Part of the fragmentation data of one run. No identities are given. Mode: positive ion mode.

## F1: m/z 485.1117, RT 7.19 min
Mass	104.1055	105.1108	125.0004	140.0681	143.0872	151.0459	169.0208	175.1498	184.0741	185.0713	209.0257	223.0597	225.0527	227.0414	228.0442	245.1024	259.0530	265.0124	268.0120	275.1360	283.0446	284.9984	299.0585	299.0882	300.0564	301.0592	331.2603	339.2404	351.3092	357.2307	358.2501	373.7986	482.3580	483.3115	483.3572	485.1124
relative abundance	24	21	11	6	8	8	9	7	55	7	11	12	9	16	14	8	11	7	9	8	10	9	7	10	14	15	8	6	5	9	6	8	12	29	10	100

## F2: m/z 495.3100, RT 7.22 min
Mass	109.0644	155.0056	177.0141	184.0748	195.1173	227.1370	242.1132	253.0641	291.9185	301.2861	323.8071	329.1708	340.1580	354.2085	364.1530	369.1769	369.2405	371.2413	385.1795	392.3054	397.8096	403.2718	410.2591	412.3755	421.2578	441.8078	442.2205	463.2182	476.4009	477.3126	495.3123
relative abundance	22	9	9	33	10	12	12	21	8	14	11	10	17	5	21	23	92	4	20	7	12	8	11	11	9	6	9	6	8	11	100

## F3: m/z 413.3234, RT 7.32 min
Mass	105.0734	123.1108	129.0701	135.1194	148.8128	149.1378	159.1155	161.0718	161.0921	163.1030	169.1040	171.1143	173.0944	175.1114	207.0987	207.1124	213.1201	215.1038	215.1880	224.1185	226.1645	229.1258	229.1598	237.1729	267.1675	284.1128	289.2331	315.1385	320.2530	324.2725	336.2749	353.2626	365.2782	367.1732	395.2874	413.3199
relative abundance	6	7	6	5	6	5	5	4	6	6	5	5	14	4	6	6	4	5	4	4	4	7	4	5	4	4	5	4	4	6	6	7	5	5	5	100

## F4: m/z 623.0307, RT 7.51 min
Mass	125.9901	186.9654	267.9455	269.9315	274.9349	289.9435	331.9559	351.9640	352.9385	353.9543	373.9630	393.9713	413.9797	414.9826	415.9747	416.9771	455.9922	457.9827	475.9957	477.9909	478.9956	540.0071	541.0113	542.0120	558.0161	559.0272	602.0203	623.0307
relative abundance	6	4	4	4	6	6	16	9	5	4	5	27	18	4	14	5	22	4	26	31	8	98	10	4	26	3	3	100

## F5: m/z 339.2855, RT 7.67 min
Mass	100.9499	107.0834	127.1107	141.0877	149.0008	167.0383	173.1131	189.1640	207.1748	235.1677	241.1938	282.2737	297.1911	337.2547	339.2861
relative abundance	11	14	14	9	10	13	5	11	24	9	10	7	6	17	100

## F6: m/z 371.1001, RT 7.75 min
Mass	147.0645	149.0458	151.0230	167.0539	169.0364	248.9955	250.9654	265.0166	266.0196	266.9985	267.9974	268.9872	269.9785	270.9752	278.9741	281.0510	282.0492	283.0281	285.0089	286.0081	287.0082	288.0037	299.0599	300.0614	301.0633	303.0199	355.0650	357.0670
relative abundance	3	19	4	14	8	4	6	7	5	97	35	27	7	4	5	31	14	9	100	28	11	4	51	20	9	6	10	3

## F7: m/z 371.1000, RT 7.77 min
Mass	121.1020	149.0421	151.0222	159.1152	161.1315	167.0519	168.0561	169.0331	225.0413	250.9670	251.9708	266.0219	266.9990	267.9964	268.9774	269.0308	278.9665	281.0484	282.0531	283.0428	285.0078	286.0097	287.0044	299.0588	300.0638	301.0617	355.0681
relative abundance	5	17	4	3	3	7	5	5	4	4	3	5	77	11	21	5	3	20	3	8	100	20	7	30	14	3	14

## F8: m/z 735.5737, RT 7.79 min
Mass	249.1439	377.2381	378.2431	379.2812	380.2838	381.2954	383.2561
relative abundance	15	6	3	100	17	22	3

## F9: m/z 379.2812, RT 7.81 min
Mass	95.0838	108.1019	111.1093	119.0676	131.0841	147.1132	159.1154	167.0342	169.0920	171.1181	179.1340	189.0094	195.1120	197.1315	199.1503	203.0184	203.1869	209.1301	211.1518	213.1627	240.1908	243.1674	249.0952	249.1496	251.1784	252.0799	253.1927	263.1642	269.1869	271.1979	277.1728	279.2072	333.2584	363.2898	377.2433	379.2824
relative abundance	13	15	12	16	20	15	15	22	13	12	11	18	13	36	17	12	19	17	30	35	14	14	19	100	32	14	18	11	13	14	23	21	14	16	13	75

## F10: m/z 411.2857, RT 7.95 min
Mass	106.0731	107.0853	137.1277	161.1318	163.1470	169.0209	171.1191	175.0783	181.0511	183.1132	184.0757	185.1297	189.1188	195.1171	196.1212	197.1313	204.1841	209.1360	229.0816	231.7793	243.1707	247.1460	251.1762	251.1956	269.1841	271.2058	283.2424	286.1858	293.1671	297.2094	353.2359	365.1744	371.1523	391.3151	393.3067	411.2840
relative abundance	15	13	15	17	13	14	19	15	12	10	13	12	14	12	19	13	11	19	11	15	11	17	12	16	13	14	15	28	11	14	11	13	12	17	12	100

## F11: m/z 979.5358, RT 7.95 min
Mass	143.0700	179.1067	195.1207	229.9834	241.1109	286.2266	309.0679	333.1261	367.2699	373.2475	391.2374	446.2579	453.3329	510.2910	525.3873	549.2629	591.3575	596.7474	606.2040	612.3464	627.1990	667.4844	677.3041	677.3692	678.2933	679.3251	689.3829	705.3467	711.4079	751.4253	795.3983	817.5225	818.3401	818.4742	976.5741	979.5358
relative abundance	8	6	6	6	7	8	7	6	5	5	5	6	6	6	13	5	5	6	8	7	5	5	8	5	7	6	5	14	5	5	6	7	5	5	7	100

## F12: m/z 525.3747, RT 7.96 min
Mass	111.0834	192.1398	221.0071	355.3117	383.2295	423.2269	493.3163	494.1969	499.3822	507.3803	522.5954	523.2621	523.6000	525.3743
relative abundance	8	10	3	6	4	5	5	4	4	6	4	5	4	100

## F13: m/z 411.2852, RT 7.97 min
Mass	123.0799	128.0599	135.1094	136.1167	145.0969	157.1031	158.0719	159.0880	165.0939	173.0938	175.1081	176.1466	184.0718	186.0801	187.1057	189.1232	191.1027	192.1124	195.1181	197.1299	198.1009	199.1411	201.1281	205.1216	213.1209	215.1405	239.1575	263.1228	285.1925	309.2541	312.2775	313.2205	366.3222	395.3382	396.3358	411.2812
relative abundance	6	8	6	6	11	12	7	9	8	81	19	7	25	7	6	6	100	7	6	6	7	7	13	10	7	8	6	6	9	8	7	6	6	18	7	7

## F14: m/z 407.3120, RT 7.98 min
Mass	133.1057	134.1035	161.1266	165.1223	166.9849	168.0813	173.0932	173.1366	183.0096	184.0737	187.1561	201.1641	210.1424	211.1410	213.1467	215.1415	215.1711	223.1387	227.1336	231.1952	232.2189	238.0287	239.1701	249.1653	293.1862	295.1645	303.2211	314.2587	315.2679	321.2508	329.0303	348.2306	357.1583	364.3310	389.3205	407.3147
relative abundance	12	10	15	15	15	18	19	10	17	27	11	11	11	21	9	14	9	11	9	11	8	8	18	8	11	12	12	17	12	10	13	12	10	8	12	100

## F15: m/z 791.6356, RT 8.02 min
Mass	104.1102	131.0706	131.0867	135.1162	159.0871	184.0729	184.1081	203.1127	223.1666	233.1145	251.9157	349.1155	360.9503	400.2529	403.3216	404.3054	406.3189	407.3069	408.3121	409.3136	410.3062	413.2682	424.1223	452.3117	459.2862	491.2835	507.3496	531.3682	537.0526	583.2912	633.3706	672.4025	676.4575	755.4537	788.5085	789.5139
relative abundance	5	5	4	6	5	51	6	5	6	4	4	5	5	6	7	5	5	100	26	16	4	5	6	5	5	5	4	5	5	5	5	7	5	5	6	6

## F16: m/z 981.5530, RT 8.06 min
Mass	181.1165	209.0292	229.0808	284.0107	289.9879	297.1428	315.2249	361.1169	365.2578	370.2272	380.9783	388.2421	403.1053	420.2050	479.3371	483.3466	542.3604	571.1718	596.1849	598.2880	606.4290	679.3294	680.3160	682.5059	705.3310	706.3687	779.4626	779.5218	794.5237	818.4968	819.4965	823.5407	838.5543	910.8220	979.6149	981.5535
relative abundance	5	3	5	3	3	3	4	4	4	4	3	5	4	4	3	4	3	3	4	3	3	8	8	4	4	4	4	4	3	4	5	3	5	3	4	100

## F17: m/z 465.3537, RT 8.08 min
Mass	95.0871	97.1004	98.9737	155.0064	209.1384	217.1215	223.0654	225.0394	282.0411	283.0405	294.3130	299.0573	301.0975	312.3231	313.9825	323.2962	374.1736	445.3003	463.3286	465.3484
relative abundance	8	3	4	13	5	2	4	5	2	3	19	5	4	14	4	4	4	5	5	100

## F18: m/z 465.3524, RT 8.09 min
Mass	131.0853	148.0397	153.0596	175.1522	177.0773	185.0899	221.1284	255.2114	256.1426	269.1063	278.0815	288.1577	294.2746	294.3194	295.3198	296.3285	312.3276	324.2417	393.3010	408.3217	413.3108	463.3384	465.3572
relative abundance	3	2	2	3	1	3	2	3	2	2	2	2	2	8	3	3	4	2	2	1	1	2	100

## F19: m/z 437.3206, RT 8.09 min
Mass	113.0014	155.0301	159.1151	169.0238	191.0024	192.1130	215.1478	222.1219	229.1239	249.1789	253.1908	307.2963	343.2993	391.2184	397.1547	410.3028	421.2928	422.3094	437.3213
relative abundance	15	7	11	40	7	17	13	12	11	8	9	6	8	5	7	16	4	7	100

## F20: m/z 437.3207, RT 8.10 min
Mass	112.9990	115.0060	169.0258	197.1284	201.1696	212.9814	229.1591	262.2520	266.2967	279.1996	293.0315	437.3228
relative abundance	100	16	48	8	11	10	14	9	14	14	12	96

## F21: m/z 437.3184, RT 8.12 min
Mass	95.0854	113.0000	146.0260	161.0987	163.1579	169.0262	182.1304	184.0708	205.1876	266.2921	281.1890	365.3119	377.2387	395.3226	411.0204	437.3217
relative abundance	7	56	11	8	7	43	7	7	11	12	10	6	13	9	8	100

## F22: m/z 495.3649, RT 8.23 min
Mass	105.0709	111.0805	173.1035	185.0705	221.1118	225.1095	239.0273	258.1065	265.1430	277.1241	302.1957	310.9708	363.7864	397.2499	414.8956	451.3246	453.9280	490.0712	493.3983	495.3654
relative abundance	6	4	5	3	4	4	3	2	4	3	2	2	4	2	3	7	3	2	3	100

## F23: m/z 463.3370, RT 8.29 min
Mass	133.1032	155.0139	164.1434	165.0898	177.1254	178.9963	184.0708	190.1228	226.0323	228.1121	283.0348	285.1506	294.3126	299.0614	321.9325	351.1562	356.1812	399.7828	403.8350	404.2746	417.1853	422.2508	460.9832	461.3051	463.3393
relative abundance	4	6	4	4	7	9	5	5	5	5	3	6	18	4	7	5	6	5	4	2	3	4	3	4	100

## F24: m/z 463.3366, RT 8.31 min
Mass	119.0721	123.0784	141.0693	163.0377	209.1432	225.0401	245.1018	283.1631	302.0344	350.0958	361.2357	364.1582	394.3023	423.3033	423.7638	460.4270	461.2885	463.3379
relative abundance	8	8	10	6	6	9	6	9	8	4	5	5	5	4	5	6	4	100

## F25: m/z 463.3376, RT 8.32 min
Mass	98.0701	149.0453	157.1019	187.1453	201.1599	222.7737	223.0460	232.0383	247.1729	285.0067	294.3052	307.1934	341.1942	366.2190	367.8041	369.3359	377.2633	393.3429	423.1932	424.2200	463.3394
relative abundance	4	3	2	4	2	3	2	3	3	3	2	3	3	4	3	2	4	2	2	3	100

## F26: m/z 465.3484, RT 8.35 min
Mass	97.0641	159.0784	203.1846	223.0606	268.9322	292.0357	294.2919	319.2415	337.1385	387.3266	430.3167	447.3003	447.3414	463.2430	463.3342	465.3490
relative abundance	8	8	4	7	6	3	16	5	7	5	9	4	4	6	17	100

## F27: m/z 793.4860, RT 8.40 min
Mass	106.9524	107.0850	117.0515	121.0982	131.0834	133.1018	134.1125	135.0848	145.0415	156.0352	159.1128	181.1167	182.1194	184.0719	185.0407	185.0770	185.1050	196.0681	203.1601	214.1682	246.2418	287.1739	297.2142	328.9526	333.2398	339.1958	375.2812	429.1092	461.3081	517.2775	518.2795	518.3228	790.5628	790.6096	791.5441	793.4826
relative abundance	3	4	2	2	2	4	2	2	2	2	3	2	2	35	4	3	2	6	2	2	2	2	2	2	4	2	2	2	2	28	5	2	2	2	4	100

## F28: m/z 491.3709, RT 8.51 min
Mass	107.0860	135.1168	137.0609	167.0658	175.1089	201.1589	204.1270	212.1440	214.0486	237.0268	237.0840	255.1771	266.0025	267.2195	292.9063	371.7940	393.1504	401.3744	407.2964	416.1237	427.3472	434.8295	473.3061	481.5498	489.3241	491.3665
relative abundance	16	12	8	13	7	9	9	11	7	6	11	7	11	6	5	6	9	8	8	15	7	10	5	12	9	100

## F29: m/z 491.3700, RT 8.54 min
Mass	119.0939	131.0860	184.0769	209.1124	216.1689	221.1246	256.2061	357.2901	447.2813	489.3323	489.3767	491.3647
relative abundance	13	6	9	9	3	7	5	6	8	5	5	100

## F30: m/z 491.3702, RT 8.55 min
Mass	101.0596	130.0889	135.0768	177.0904	193.0842	225.1092	236.1977	237.1332	247.1362	273.2578	276.2804	293.2213	295.9208	296.9561	322.2375	323.2242	368.8044	385.0640	400.2339	444.2604	446.2751	491.3691
relative abundance	4	5	2	7	6	3	2	4	3	4	5	2	2	4	2	6	4	3	4	4	4	100

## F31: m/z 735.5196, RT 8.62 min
Mass	107.0840	115.0780	146.9106	151.0712	151.1155	158.1673	172.1207	184.0732	187.1068	187.1445	192.0736	225.1219	284.0678	300.2975	309.2101	313.2718	315.1923	341.1665	371.2599	372.2766	373.2055	385.2318	406.3352	455.2446	455.2793	495.3126	538.3529	589.4031	631.4741	663.3179	673.5092	674.5220	679.4580	720.5237	733.5164	735.5165
relative abundance	3	3	2	3	3	4	3	5	5	3	4	3	3	4	3	3	3	4	3	3	3	6	3	3	3	3	3	3	3	3	10	5	5	3	3	100

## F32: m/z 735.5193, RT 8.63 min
Mass	95.0482	97.0683	121.0652	131.0884	157.1203	184.0707	193.0867	200.0632	201.0947	236.0585	263.2417	273.2030	273.2231	310.2280	311.1465	351.2925	359.2190	366.2741	371.2532	390.0744	424.2881	449.3378	491.3675	494.3889	505.1672	534.3799	580.8818	633.5461	648.4189	673.5181	674.5180	675.5043	719.5040	733.3930	733.5200	735.5165
relative abundance	10	10	7	7	10	9	6	6	6	6	9	6	6	7	6	5	9	6	13	6	5	7	6	7	6	6	5	6	6	11	10	9	8	7	18	100

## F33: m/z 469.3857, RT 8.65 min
Mass	167.1069	192.0418	230.1590	270.2376	285.1341	291.1717	294.3128	386.8008	409.3368	427.3280	467.3295	469.3863
relative abundance	4	5	4	7	5	6	10	6	4	3	4	100

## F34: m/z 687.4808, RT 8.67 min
Mass	102.0736	129.0660	132.0872	163.1497	173.0862	184.0752	213.1224	215.1468	226.0347	258.1139	263.1091	272.9303	277.1603	312.2558	326.9591	339.2915	343.0242	361.0203	390.1563	399.3559	412.9752	433.3075	447.3426	451.3257	526.9999	561.3588	601.3990	603.4277	625.4892	626.5073	641.4429	659.4467	684.4733	684.5366	685.4611	687.4746
relative abundance	12	11	13	11	17	16	12	12	10	12	13	10	10	10	15	11	10	12	10	10	10	11	20	10	12	11	23	22	24	14	25	10	12	22	29	100

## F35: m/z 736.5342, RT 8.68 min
Mass	123.1183	137.0995	161.1371	168.0863	179.1352	184.0745	203.0509	215.1750	217.0871	219.1330	221.1437	266.2427	274.2047	281.1449	310.8388	311.2426	342.2501	349.2697	352.3215	356.0666	371.2499	373.2612	377.2520	388.2555	389.3001	401.2314	412.3003	420.2539	516.3498	585.3680	640.4308	655.4487	719.5021	732.4916	734.5270	736.5338
relative abundance	7	7	9	6	8	10	6	7	7	6	6	6	6	9	6	11	6	18	8	6	11	6	6	10	7	9	7	7	6	6	6	7	6	7	13	100

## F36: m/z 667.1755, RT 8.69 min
Mass	147.0654	148.0663	149.0431	150.0435	167.0527	168.0537	207.0291	221.0816	222.0831	223.0614	225.0426	226.0425	239.0928	240.0921	266.9970	281.0509	285.0079	286.0091	299.0579	324.9850	341.0159	342.0176	343.0119	344.0085	355.0712	356.0685	357.0591	359.0272	360.0287	361.0266	400.9806	401.9885	418.9880	429.0913	430.0880	431.0844
relative abundance	16	5	29	6	33	8	13	20	5	9	36	5	26	6	7	16	22	6	19	8	88	23	22	9	25	16	8	100	24	15	10	5	5	29	14	6

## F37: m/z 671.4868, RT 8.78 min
Mass	97.0676	126.0165	129.0491	131.0850	149.0420	149.1368	152.0439	157.0965	159.1152	197.0981	211.0941	221.1479	267.1035	277.1713	277.2277	286.2614	287.2064	331.1055	339.2842	343.0124	350.3072	351.2771	357.1971	373.1987	389.1983	395.1202	403.3271	493.3390	530.2914	610.4662	623.4296	627.4556	668.4967	669.3266	669.4781	671.4839
relative abundance	11	18	11	10	12	11	11	11	12	9	8	9	8	8	9	9	11	9	10	11	13	8	12	14	11	9	14	10	9	10	15	9	13	9	33	100

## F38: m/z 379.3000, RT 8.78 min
Mass	151.1073	155.0063	155.0721	157.0444	160.0864	163.1426	169.1070	171.0558	173.0998	177.1658	182.1081	183.1136	195.1154	197.1388	198.1360	205.1528	213.1179	215.1809	223.1433	224.1559	236.0983	250.1707	253.1553	255.1566	268.1823	269.1913	276.0985	291.2072	319.2610	320.8469	321.1295	321.2308	321.3167	349.2652	377.1347	379.3031
relative abundance	11	11	14	13	15	11	16	12	10	14	9	13	11	21	13	14	9	11	11	27	14	13	27	10	100	41	16	12	10	10	12	13	14	10	10	38

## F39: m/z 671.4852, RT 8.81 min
Mass	103.0517	109.0638	133.0982	145.0978	147.0767	159.1242	165.1239	167.1064	171.1144	184.0671	225.1823	267.1895	284.8184	312.1454	332.1114	359.3157	389.2352	411.2537	437.3290	474.4255	477.4027	490.3555	509.3578	555.2096	556.3809	573.4036	583.4343	587.4376	592.0526	611.4421	625.4500	652.4717	669.2043	669.4667	669.5394	671.4855
relative abundance	9	7	6	10	6	8	7	7	7	7	7	5	6	7	6	6	6	6	7	8	8	5	7	7	6	10	12	8	7	6	6	6	6	35	6	100

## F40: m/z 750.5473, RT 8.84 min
Mass	126.0260	135.1087	145.0485	165.1652	184.0747	188.1492	221.0750	226.0712	254.0308	267.0273	274.1459	301.2578	305.2184	308.2607	310.3117	320.2378	335.1837	357.0662	387.2454	393.3096	427.1296	433.1490	479.3642	481.4460	485.3755	486.1702	518.3950	565.3942	583.4183	591.5193	602.2358	644.4589	659.3373	669.4977	688.0829	707.4362
relative abundance	32	31	33	34	100	33	34	31	42	34	44	52	31	33	33	46	78	32	51	34	36	33	41	31	46	33	32	40	50	48	56	52	33	30	42	31

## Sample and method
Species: Oculina patagonica
Mass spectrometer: maXis
Method: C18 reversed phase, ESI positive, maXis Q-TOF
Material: coral tissue
Treatment: coral with the two vibrios in the same membrane
Setting: 20 °C
Dataset: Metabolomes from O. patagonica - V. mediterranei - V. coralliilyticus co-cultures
